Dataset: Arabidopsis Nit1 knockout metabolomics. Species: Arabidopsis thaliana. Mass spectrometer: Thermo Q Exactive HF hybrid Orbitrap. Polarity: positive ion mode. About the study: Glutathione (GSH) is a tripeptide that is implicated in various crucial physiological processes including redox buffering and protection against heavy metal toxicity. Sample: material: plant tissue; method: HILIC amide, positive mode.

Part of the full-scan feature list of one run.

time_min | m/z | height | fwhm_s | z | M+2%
11.79 | 214.080 | 9.8e5 | 15 | - | -
11.79 | 214.078 | 9.8e5 | 112 | - | -
11.80 | 125.986 | 1.1e6 | 2 | - | -
11.81 | 118.065 | 1.5e6 | 3 | - | -
11.82 | 88.076 | 6.0e6 | 3 | - | -
11.82 | 118.086 | 3.8e6 | 3 | - | -
11.82 | 84.045 | 1.7e6 | 3 | - | -
11.82 | 102.055 | 1.4e6 | 5 | - | -
11.83 | 118.065 | 1.6e6 | 2 | - | -
11.84 | 61.040 | 2.3e6 | 14 | - | -
11.85 | 74.097 | 1.9e6 | 3 | 1 | -
11.86 | 146.081 | 8.9e5 | 15 | - | -
11.93 | 118.086 | 3.8e6 | 10 | - | -
11.93 | 74.097 | 1.9e6 | 6 | - | -
11.93 | 84.045 | 1.7e6 | 8 | - | -
11.93 | 118.065 | 1.7e6 | 6 | - | -
11.93 | 203.223 | 1.3e6 | 50 | 1 | -
11.93 | 102.055 | 1.3e6 | 5 | - | -
11.93 | 74.060 | 8.6e5 | 20 | - | -
11.96 | 74.097 | 1.6e6 | 3 | - | -
11.97 | 214.101 | 8.2e5 | 15 | - | -
11.99 | 61.040 | 2.1e6 | 4 | 1 | -
11.99 | 118.065 | 1.6e6 | 4 | - | -
11.99 | 163.133 | 2.3e6 | 30 | - | -
12.03 | 61.040 | 2.1e6 | 5 | - | -
12.03 | 88.076 | 5.7e6 | 4 | - | -
12.03 | 84.045 | 1.7e6 | 6 | - | -
12.05 | 118.086 | 3.0e6 | 4 | - | -
12.07 | 100.076 | 7.2e6 | 2 | - | -
12.07 | 88.076 | 5.6e6 | 2 | - | -
12.07 | 61.040 | 2.0e6 | 4 | - | -
12.10 | 118.065 | 1.6e6 | 5 | - | -
12.10 | 102.055 | 1.1e6 | 5 | - | -
12.17 | 102.055 | 1.2e6 | 1 | - | -
12.17 | 118.086 | 3.4e6 | 5 | - | -
12.17 | 61.040 | 2.2e6 | 2 | - | -
12.17 | 74.097 | 1.9e6 | 3 | - | -
12.17 | 84.045 | 1.6e6 | 9 | - | -
12.21 | 74.097 | 1.6e6 | 7 | - | -
12.25 | 84.045 | 1.4e6 | 3 | - | -
12.27 | 118.065 | 1.7e6 | 9 | - | -
12.27 | 102.055 | 1.1e6 | 7 | - | -
12.27 | 74.060 | 8.3e5 | 23 | - | -
12.27 | 61.040 | 2.1e6 | 4 | - | -
12.29 | 163.133 | 2.4e6 | 9 | - | -
12.31 | 118.086 | 3.1e6 | 11 | - | -
12.31 | 118.065 | 1.8e6 | 7 | - | -
12.31 | 102.055 | 9.7e5 | 7 | - | -
12.37 | 163.133 | 2.4e6 | 12 | - | -
12.40 | 61.040 | 2.0e6 | 11 | - | -
12.43 | 102.055 | 9.2e5 | 8 | - | -
12.45 | 88.076 | 5.6e6 | 10 | - | -
12.45 | 74.097 | 1.6e6 | 11 | - | -
12.46 | 84.045 | 1.3e6 | 9 | - | -
12.49 | 88.076 | 5.2e6 | 5 | - | -
12.54 | 88.076 | 5.0e6 | 4 | - | -
12.54 | 118.065 | 1.8e6 | 10 | - | -
12.55 | 74.097 | 1.5e6 | 2 | - | -
12.56 | 61.040 | 2.1e6 | 6 | - | -
12.56 | 102.055 | 9.0e5 | 3 | - | -
12.57 | 84.045 | 1.3e6 | 6 | - | -
12.57 | 74.097 | 1.4e6 | 2 | - | -
12.61 | 163.133 | 2.5e6 | 6 | - | -
12.66 | 61.040 | 1.9e6 | 4 | - | -
12.66 | 74.097 | 1.1e6 | 3 | - | -
12.66 | 118.065 | 1.8e6 | 8 | - | -
12.67 | 84.045 | 1.3e6 | 6 | - | -
12.67 | 102.055 | 8.3e5 | 3 | - | -
12.69 | 163.133 | 2.4e6 | 23 | - | -
12.70 | 61.040 | 2.0e6 | 4 | - | -
12.71 | 74.097 | 1.5e6 | 5 | - | -
12.73 | 214.102 | 8.3e5 | 43 | - | -
12.74 | 61.040 | 1.7e6 | 3 | - | -
12.78 | 146.081 | 8.2e5 | 18 | - | -
12.79 | 146.165 | 5.1e6 | 3 | - | -
12.79 | 102.055 | 8.6e5 | 3 | - | -
12.80 | 61.040 | 1.9e6 | 2 | - | -
12.82 | 146.165 | 5.0e6 | 6 | - | -
12.82 | 88.076 | 4.8e6 | 6 | - | -
12.82 | 74.097 | 1.3e6 | 6 | - | -
12.83 | 61.040 | 1.9e6 | 6 | - | -
12.83 | 102.055 | 8.7e5 | 2 | - | -
12.84 | 147.077 | 1.3e6 | 27 | - | -
12.86 | 118.065 | 1.5e6 | 2 | - | -
12.89 | 118.065 | 1.8e6 | 3 | - | -
12.90 | 118.086 | 2.5e6 | 4 | - | -
12.90 | 84.045 | 1.4e6 | 19 | - | -
12.90 | 146.081 | 8.7e5 | 10 | - | -
12.96 | 118.086 | 2.3e6 | 3 | - | -
12.98 | 61.040 | 2.0e6 | 6 | 1 | -
13.00 | 130.050 | 1.9e6 | 3 | - | -
13.01 | 88.076 | 4.6e6 | 2 | - | -
13.01 | 146.165 | 3.6e6 | 11 | - | -
13.01 | 118.086 | 2.1e6 | 3 | - | -
13.01 | 118.065 | 1.8e6 | 12 | - | -
13.01 | 74.097 | 1.3e6 | 4 | - | -
13.02 | 61.040 | 1.7e6 | 2 | - | -
13.03 | 88.076 | 4.2e6 | 2 | - | -
13.04 | 61.040 | 1.8e6 | 2 | - | -
13.06 | 146.064 | 7.4e6 | 4 | - | -
